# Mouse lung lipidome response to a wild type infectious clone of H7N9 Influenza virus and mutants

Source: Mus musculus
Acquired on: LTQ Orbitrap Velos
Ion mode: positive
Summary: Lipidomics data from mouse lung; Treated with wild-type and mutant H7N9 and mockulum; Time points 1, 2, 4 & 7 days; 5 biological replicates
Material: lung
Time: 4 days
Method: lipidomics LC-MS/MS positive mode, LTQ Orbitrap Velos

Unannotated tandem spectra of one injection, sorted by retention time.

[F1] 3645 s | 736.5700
124.9993 3%
184.0724 100%
185.0761 25%
186.0768 10%
264.2672 3%

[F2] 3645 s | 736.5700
184.0227 100%
184.9926 32%
186.0083 13%
264.2320 2%
479.5403 1%
497.5145 1%
498.4858 1%
551.6055 2%
612.6756 19%
673.7592 1%
691.5939 1%
718.7260 3%

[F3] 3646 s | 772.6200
184.0125 100%
532.4285 5%
630.8334 2%
631.6224 56%
632.2449 2%
712.5886 4%
713.4969 7%
729.5686 4%
753.8195 2%
754.7222 8%

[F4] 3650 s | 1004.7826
402.2216 24%
430.2819 9%
437.2043 24%
623.6709 16%
624.5912 74%
625.5504 100%
631.5406 8%
668.7509 10%
723.6191 55%
810.7452 9%
923.9490 25%
941.9243 19%
942.8021 8%
944.8887 15%
960.0752 10%
985.9247 9%
986.9054 46%
987.9789 11%

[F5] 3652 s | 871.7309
184.0170 6%
633.4620 11%
685.8748 5%
686.6973 63%
687.8324 6%
688.5988 29%
689.6278 10%
730.6763 8%
731.6396 42%
811.6967 33%
812.6333 100%
813.5854 21%
826.9489 5%
829.5205 56%
835.8337 7%
853.1115 8%
853.7450 51%
854.6664 8%

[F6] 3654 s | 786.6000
184.0331 100%
184.8363 6%
524.4053 1%
601.5946 4%
602.5957 5%
603.6361 2%
644.7028 1%
645.7078 6%
725.6078 4%
726.5901 39%
727.5699 20%
728.7893 1%
731.3531 6%
743.5332 2%
767.7908 4%
768.7191 7%

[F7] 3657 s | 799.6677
184.0444 43%
185.0502 5%
659.6776 100%
660.3676 3%
676.5791 1%
740.5518 1%
741.5808 3%
757.6620 3%
781.8182 2%
782.7482 10%

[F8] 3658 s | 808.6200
183.9846 4%
294.2863 3%
390.3549 4%
392.2835 100%
393.0219 6%
417.3499 49%
418.2818 2%
419.3593 2%
420.3384 3%
421.3948 2%
446.3669 2%
472.3888 2%
623.6237 3%
625.6536 2%
667.6593 17%
748.6633 9%
749.5952 17%
790.6849 17%

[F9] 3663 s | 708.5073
124.9993 1%
184.0723 20%
185.0760 5%
186.0771 2%
383.1382 3%
439.2014 22%
495.2635 100%
551.3257 39%
607.3879 8%

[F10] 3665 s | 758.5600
184.0038 85%
281.0745 5%
390.3466 3%
391.2614 4%
392.2761 8%
393.2778 3%
420.2863 3%
421.3387 3%
429.0294 4%
503.0200 6%
574.5804 3%
575.5231 3%
617.6095 100%
697.4054 4%
698.5073 35%
699.5137 24%
739.7358 3%
740.6805 7%

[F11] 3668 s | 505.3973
239.1794 5%
249.2709 5%
283.0746 12%
341.3393 6%
343.1113 4%
407.3020 4%
413.8255 6%
416.7602 5%
443.8710 8%
445.2774 12%
447.3463 7%
459.2609 11%
460.3044 22%
469.3132 10%
487.4383 100%
488.4066 21%
496.9532 8%
505.3974 45%

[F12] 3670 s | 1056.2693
249.0457 7%
251.0181 9%
265.0039 7%
266.9763 34%
281.0512 42%
324.9868 17%
341.0269 55%
355.1577 93%
371.1093 100%
371.8306 7%
429.1210 74%
445.1099 81%
503.1919 11%
519.1779 18%
593.2172 7%
996.8344 5%
1037.9830 23%
1038.9154 7%

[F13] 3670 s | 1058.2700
266.9894 29%
281.1346 35%
282.0537 27%
341.0557 57%
341.9693 34%
355.0776 100%
356.1369 40%
357.1294 32%
371.0815 89%
372.1492 38%
373.1227 31%
429.1123 34%
430.2366 25%
431.1097 31%
445.1041 49%
446.1018 29%
447.1479 52%
1039.9875 29%

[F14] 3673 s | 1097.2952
771.6975 31%
772.6494 24%
835.9188 18%
962.9344 21%
975.9954 16%
1014.8135 18%
1016.0963 19%
1037.0765 25%
1037.9395 47%
1039.0956 23%
1058.8580 26%
1061.0759 28%
1064.8197 18%
1066.2516 26%
1078.9119 59%
1079.9513 100%
1080.9735 24%
1088.9052 15%

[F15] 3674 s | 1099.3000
498.3614 19%
683.7700 20%
798.7941 22%
832.6538 23%
836.8151 23%
839.1189 19%
928.0386 19%
981.0299 18%
983.8511 22%
999.7866 18%
1011.2880 33%
1021.0460 18%
1038.9569 33%
1040.0061 25%
1040.7734 18%
1081.0601 92%
1082.0450 100%
1083.0833 41%

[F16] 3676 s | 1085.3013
267.1382 28%
341.0226 44%
355.1007 29%
371.1526 84%
429.1079 43%
445.2233 40%
446.1843 52%
461.3939 35%
481.3477 71%
600.6390 39%
601.6363 30%
603.6609 100%
605.6082 50%
747.7616 38%
836.9846 28%
897.9095 26%
1067.0936 85%
1067.9125 69%

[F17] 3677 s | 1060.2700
281.0944 20%
343.0681 31%
355.1244 25%
356.1384 30%
357.1797 20%
372.2115 23%
373.1517 34%
431.2098 29%
433.2932 75%
445.1801 34%
446.1696 26%
447.1778 36%
461.3508 45%
577.6465 21%
578.6559 40%
604.6188 27%
1041.9681 100%
1043.0464 47%

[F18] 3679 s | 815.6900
184.0063 100%
184.9990 24%
186.0443 7%
796.7156 9%
797.7350 23%

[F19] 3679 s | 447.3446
85.1015 17%
99.1018 14%
141.0568 64%
148.9681 5%
167.0128 2%
289.1052 100%
307.1591 32%
308.1592 1%
429.5195 1%
431.0681 4%

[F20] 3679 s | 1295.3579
324.9236 5%
343.0984 4%
355.0869 3%
428.4662 3%
429.3005 17%
430.2786 8%
431.1658 9%
503.0495 5%
592.7073 10%
688.4844 5%
714.3547 7%
763.1250 8%
835.8907 4%
838.1281 5%
885.9011 6%
1245.2219 10%
1259.5001 31%
1261.2561 100%

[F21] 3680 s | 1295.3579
267.1194 10%
324.9791 13%
355.2087 16%
356.1670 9%
385.9891 16%
429.1481 24%
503.1625 26%
578.1653 16%
761.6351 10%
816.8538 9%
978.5553 16%
1092.0104 15%
1235.5717 23%
1239.8855 13%
1259.6448 29%
1260.3450 100%
1264.0953 24%
1277.3176 12%

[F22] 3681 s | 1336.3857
468.3008 22%
726.9527 33%
734.8038 25%
758.6846 13%
760.6145 21%
835.8452 11%
971.8519 66%
1046.7593 17%
1123.2024 21%
1145.9937 38%
1264.1693 21%
1278.2220 27%
1319.1376 100%

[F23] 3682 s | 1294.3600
281.0487 13%
340.9193 5%
355.1548 24%
363.9770 18%
371.1495 8%
429.2365 98%
503.1662 37%
519.2126 20%
725.3658 10%
782.7317 9%
799.2477 18%
1020.0118 4%
1191.4900 10%
1251.4437 8%
1259.2881 100%
1276.1752 9%

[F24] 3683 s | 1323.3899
269.3397 17%
281.0338 39%
326.8864 12%
341.1093 24%
355.0502 71%
356.1076 21%
357.2057 47%
369.2998 14%
429.1880 93%
430.3239 14%
431.1751 17%
445.1335 29%
447.4448 12%
503.2458 35%
504.1918 35%
577.2533 14%
652.2426 15%
1261.3295 100%

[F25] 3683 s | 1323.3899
281.0139 48%
282.0119 22%
283.0932 13%
325.0913 26%
326.0941 19%
341.1162 66%
342.0693 45%
355.1616 79%
356.0346 39%
372.2898 13%
429.2171 87%
430.1801 67%
445.2758 41%
503.1624 55%
504.1372 100%
1259.5575 40%
1260.4164 89%
1263.0782 15%

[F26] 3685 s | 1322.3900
267.0579 5%
280.9683 28%
299.1998 7%
325.0428 12%
341.1331 30%
355.1073 100%
371.1976 7%
415.2847 7%
429.0938 82%
445.2461 17%
501.4701 9%
503.1669 36%
650.2979 8%
725.4515 8%
955.7347 13%
1037.1611 6%
1257.9113 9%
1259.1050 42%

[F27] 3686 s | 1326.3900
281.0348 8%
342.0565 13%
343.0805 28%
355.1158 31%
356.1713 10%
357.0429 21%
429.1123 76%
430.3073 10%
445.0411 20%
447.2580 19%
506.2386 14%
507.2893 8%
883.8149 10%
946.8096 15%
1024.0881 14%
1263.3313 100%
1294.9346 12%
1310.2303 22%

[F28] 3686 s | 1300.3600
1299.4261 27%
1300.3878 100%

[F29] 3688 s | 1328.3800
355.2109 17%
356.1123 44%
357.0548 41%
358.0217 20%
373.1020 25%
374.1430 22%
429.0573 17%
431.0530 16%
431.9899 17%
503.0908 13%
505.2020 13%
506.1159 25%
507.3214 19%
532.4233 18%
1145.3008 12%
1265.3763 100%
1280.1600 13%
1310.3390 20%

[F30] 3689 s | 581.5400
123.0708 23%
124.1282 9%
125.0936 9%
137.0999 20%
138.1450 14%
139.1777 7%
151.1072 15%
165.1515 8%
222.2717 9%
239.2033 100%
240.2136 98%
241.2003 29%
249.2489 18%
250.3173 17%
267.2271 68%
268.2652 96%
269.2338 20%
563.5063 8%
